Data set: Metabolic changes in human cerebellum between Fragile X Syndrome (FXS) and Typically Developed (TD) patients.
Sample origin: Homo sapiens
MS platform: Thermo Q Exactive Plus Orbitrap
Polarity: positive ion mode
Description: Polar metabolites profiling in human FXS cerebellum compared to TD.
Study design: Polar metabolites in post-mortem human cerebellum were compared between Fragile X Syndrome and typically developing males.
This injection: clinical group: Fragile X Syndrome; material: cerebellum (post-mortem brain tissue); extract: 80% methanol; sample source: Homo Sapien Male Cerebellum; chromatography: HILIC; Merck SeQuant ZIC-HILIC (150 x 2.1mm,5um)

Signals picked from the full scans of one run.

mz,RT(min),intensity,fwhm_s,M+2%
260.947,14.97,1.7e4,10,-
74.099,14.99,6.4e4,23,-
173.165,14.99,2.5e4,168,-
157.086,14.99,2.3e4,25,-
536.165,14.99,2.1e4,65,-
237.944,14.99,1.9e4,19,-
155.082,14.99,1.9e4,10,-
195.088,15.02,3.0e4,90,-
229.236,15.02,2.5e4,19,-
274.274,15.02,2.4e4,87,-
182.118,15.02,2.3e4,44,-
187.097,15.02,2.3e4,22,-
182.191,15.02,2.3e4,35,-
365.105,15.02,2.0e4,87,-
137.071,15.02,2.0e4,23,-
258.243,15.02,1.5e4,9,-
223.169,15.02,1.5e4,20,-
171.157,15.04,2.8e4,13,-
100.040,15.04,2.5e4,31,-
185.129,15.04,2.2e4,16,-
248.895,15.04,2.2e4,23,-
121.101,15.04,1.9e4,10,-
174.149,15.09,2.3e4,70,-
141.066,15.09,2.2e4,22,-
143.011,15.09,2.1e4,13,-
188.107,15.09,1.9e4,15,-
420.332,15.11,2.2e4,30,-
196.876,15.14,3.6e4,89,-
74.104,15.14,2.7e4,6,-
294.206,15.14,2.5e4,74,-
201.992,15.14,2.2e4,45,-
212.127,15.14,2.1e4,19,-
119.090,15.16,2.8e4,22,-
209.154,15.16,2.6e4,52,-
249.893,15.16,2.4e4,29,-
239.128,15.16,2.1e4,10,-
94.066,15.19,2.9e4,71,-
228.123,15.19,2.7e4,205,-
197.117,15.19,2.4e4,10,-
308.279,15.19,2.4e4,28,-
251.200,15.19,2.3e4,23,-
342.300,15.19,2.3e4,25,-
139.942,15.19,2.2e4,17,-
223.097,15.19,2.1e4,15,-
182.897,15.19,2.0e4,10,-
151.075,15.19,1.6e4,26,-
74.091,15.19,1.6e4,9,-
220.170,15.19,1.5e4,12,-
213.185,15.21,2.0e4,26,-
181.060,15.21,1.8e4,23,-
169.086,15.21,1.8e4,15,-
112.018,15.23,3.3e4,67,-
258.206,15.23,2.9e4,28,-
184.920,15.23,2.2e4,10,-
144.065,15.26,2.7e4,46,-
758.220,15.26,2.4e4,23,-
227.200,15.26,2.2e4,16,-
203.971,15.26,1.8e4,10,-
143.118,15.28,2.4e4,61,-
753.518,15.28,2.3e4,44,-
302.196,15.31,2.3e4,10,-
159.149,15.31,2.0e4,9,-
290.269,15.31,1.8e4,20,-
192.102,15.31,1.6e4,7,-
240.143,15.33,2.7e4,15,-
221.928,15.33,2.7e4,10,-
141.051,15.33,2.7e4,65,-
316.285,15.33,2.6e4,12,-
127.076,15.33,2.3e4,16,-
166.046,15.33,2.1e4,15,-
146.154,15.33,1.8e4,16,-
169.097,15.33,1.7e4,20,-
136.087,15.36,2.4e4,51,-
151.087,15.36,2.3e4,41,-
213.947,15.36,2.2e4,15,-
134.081,15.38,5.1e4,39,-
87.045,15.38,2.7e4,55,-
272.222,15.38,1.8e4,22,-
300.906,15.38,1.7e4,9,-
157.086,15.40,2.1e4,20,-
156.984,15.40,1.7e4,32,-
230.139,15.43,2.8e4,29,-
300.217,15.43,2.6e4,52,-
212.106,15.45,5.7e4,89,-
124.041,15.45,4.6e4,60,-
212.081,15.45,2.9e4,12,-
98.060,15.45,2.5e4,36,-
251.070,15.45,2.4e4,19,-
140.996,15.45,2.3e4,52,-
212.128,15.45,2.1e4,9,-
222.890,15.48,2.3e4,28,-
238.952,15.48,1.9e4,10,-
257.914,15.48,1.8e4,9,-
120.089,15.50,2.5e4,41,-
159.157,15.50,2.3e4,39,-
226.180,15.50,2.0e4,12,-
128.144,15.50,1.9e4,12,-
252.144,15.50,1.9e4,13,-
260.947,15.50,1.9e4,22,-
254.898,15.53,2.6e4,20,-
160.108,15.53,2.6e4,26,-
204.123,15.53,2.3e4,13,-
192.920,15.53,2.2e4,13,-
198.185,15.53,2.2e4,13,-
169.122,15.53,1.9e4,16,-
201.112,15.53,1.9e4,20,-
294.227,15.53,1.9e4,42,-
134.986,15.55,2.4e4,26,-
255.195,15.55,2.3e4,26,-
255.232,15.55,2.3e4,57,-
235.080,15.55,2.3e4,28,-
370.201,15.55,2.2e4,23,-
187.108,15.55,1.8e4,19,-
134.081,15.57,4.9e4,12,-
239.106,15.57,2.4e4,73,-
229.236,15.57,2.4e4,28,-
237.944,15.57,2.3e4,52,-
212.081,15.60,2.6e4,10,-
190.050,15.60,2.3e4,9,-
197.117,15.60,2.2e4,10,-
194.154,15.60,2.1e4,36,-
247.897,15.62,2.5e4,81,-
197.165,15.65,2.6e4,45,-
227.200,15.65,2.3e4,20,-
213.123,15.65,2.2e4,22,-
169.097,15.65,2.1e4,13,-
155.047,15.65,2.0e4,10,-
250.891,15.65,1.9e4,15,-
74.099,15.67,8.6e4,23,-
112.018,15.67,2.8e4,25,-
684.202,15.67,2.7e4,150,-
211.097,15.67,1.8e4,9,-
300.906,15.69,2.3e4,28,-
139.942,15.69,2.2e4,10,-
182.897,15.69,2.1e4,20,-
302.196,15.69,2.1e4,12,-
118.069,15.69,1.8e4,15,-
88.078,15.72,1.0e5,9,-
285.200,15.72,2.9e4,179,-
116.976,15.72,2.7e4,22,-
759.221,15.72,1.6e4,9,-
166.046,15.74,2.6e4,10,-
256.263,15.74,2.6e4,49,-
253.180,15.74,2.4e4,25,-
201.992,15.74,2.3e4,22,-
187.144,15.74,2.0e4,19,-
219.027,15.74,1.8e4,15,-
288.196,15.74,1.8e4,9,-
159.149,15.77,2.4e4,57,-
333.169,15.77,2.3e4,70,-
251.200,15.79,2.1e4,13,-
201.160,15.79,1.8e4,23,-
212.081,15.82,2.8e4,42,-
183.186,15.82,2.7e4,144,-
87.045,15.82,2.4e4,17,-
198.124,15.82,2.1e4,25,-
300.253,15.82,1.8e4,10,-
399.250,15.82,1.5e4,13,-
173.165,15.84,2.4e4,26,-
248.895,15.84,2.3e4,45,-
186.944,15.84,2.0e4,68,-
212.105,15.86,5.5e4,23,-
171.157,15.86,2.9e4,46,-
201.123,15.86,1.9e4,19,-
157.984,15.86,1.4e4,15,-
225.185,15.89,2.0e4,16,-
239.106,15.89,2.0e4,10,-
216.878,15.89,1.9e4,9,-
185.129,15.91,2.3e4,23,-
146.154,15.91,2.2e4,22,-
252.144,15.91,2.0e4,15,-
283.227,15.91,1.9e4,9,-
204.123,15.91,1.8e4,9,-
254.898,15.94,2.5e4,26,-
246.170,15.94,2.0e4,23,-
196.876,15.96,3.4e4,42,-
166.065,15.96,1.9e4,17,-
286.958,15.96,1.8e4,12,-
230.139,15.96,1.7e4,22,-
120.089,15.99,2.9e4,23,-
211.169,15.99,2.4e4,38,-
160.108,15.99,2.1e4,15,-
183.138,15.99,2.0e4,9,-
239.128,15.99,1.9e4,7,-
156.984,15.99,1.7e4,33,-
187.097,16.01,2.2e4,29,-
258.939,16.01,1.8e4,13,-
164.092,16.03,3.1e4,105,-
120.066,16.03,2.3e4,9,-
222.149,16.03,2.3e4,12,-
192.920,16.03,2.2e4,32,-
258.170,16.06,2.6e4,65,-
212.149,16.06,2.3e4,10,-
131.082,16.06,2.3e4,48,-
255.195,16.06,2.1e4,26,-
114.105,16.06,1.9e4,20,-
300.217,16.06,1.9e4,20,-
181.060,16.06,1.7e4,13,-
124.041,16.08,4.9e4,45,-
112.018,16.11,2.9e4,9,-
294.227,16.11,2.3e4,17,-
197.117,16.11,1.8e4,15,-
246.863,16.11,1.7e4,19,-
107.086,16.13,2.0e4,12,-
155.047,16.15,2.5e4,16,-
198.185,16.15,2.3e4,36,-
255.232,16.15,2.1e4,6,-
142.098,16.20,2.0e4,17,-
199.133,16.23,3.1e4,182,-
123.081,16.23,2.9e4,30,-
212.109,16.23,2.1e4,10,-
74.104,16.23,1.9e4,13,-
237.185,16.25,1.9e4,15,-
183.138,16.28,2.1e4,12,-
126.066,16.28,1.9e4,19,-
187.108,16.30,2.3e4,19,-
213.112,16.32,2.5e4,10,-
169.086,16.32,1.9e4,13,-
236.837,16.32,1.8e4,20,-
256.059,16.35,2.1e4,15,-
124.041,16.37,3.6e4,7,-
188.107,16.37,2.2e4,35,-
